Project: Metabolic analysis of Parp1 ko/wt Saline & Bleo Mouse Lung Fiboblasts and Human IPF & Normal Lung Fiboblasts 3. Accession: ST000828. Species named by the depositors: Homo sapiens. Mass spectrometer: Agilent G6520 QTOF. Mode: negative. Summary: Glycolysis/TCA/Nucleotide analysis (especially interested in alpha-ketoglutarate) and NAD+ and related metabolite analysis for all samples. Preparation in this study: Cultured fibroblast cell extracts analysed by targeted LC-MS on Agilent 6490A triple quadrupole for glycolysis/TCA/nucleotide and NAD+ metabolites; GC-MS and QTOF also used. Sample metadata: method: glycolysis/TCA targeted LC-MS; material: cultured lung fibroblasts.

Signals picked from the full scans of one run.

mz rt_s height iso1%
142.021 1595 4.6e2 -
152.934 1596 6.3e2 -
94.981 1596 4.7e2 -
143.107 1598 6.8e2 -
211.930 1599 6.4e2 -
281.246 1599 5.5e2 -
287.910 1600 7.4e2 -
337.895 1600 7.3e2 -
1010.020 1600 6.5e2 -
186.971 1600 4.6e2 -
338.891 1601 4.9e2 -
909.057 1602 4.7e2 -
882.023 1603 6.3e2 -
152.938 1604 5.2e2 -
263.052 1605 5.2e2 -
1007.990 1606 5.5e2 -
255.820 1607 8.2e2 -
197.807 1607 7.6e2 -
195.809 1607 6.5e2 -
248.041 1608 7.8e2 -
1034.996 1608 5.4e2 -
116.967 1609 9.2e2 -
364.887 1609 6.0e2 -
260.918 1609 5.7e2 -
219.844 1610 7.7e2 -
709.939 1611 5.0e2 -
299.003 1612 5.8e2 -
517.034 1612 4.6e2 -
255.822 1613 9.0e2 -
310.900 1613 8.8e2 -
337.900 1613 6.6e2 -
661.361 1613 5.6e2 -
116.996 1613 4.8e2 -
177.039 1614 7.5e2 -
274.051 1614 4.7e2 -
989.016 1615 7.1e2 -
194.906 1615 6.9e2 -
311.908 1615 6.8e2 -
297.820 1615 5.4e2 -
285.044 1616 5.2e2 -
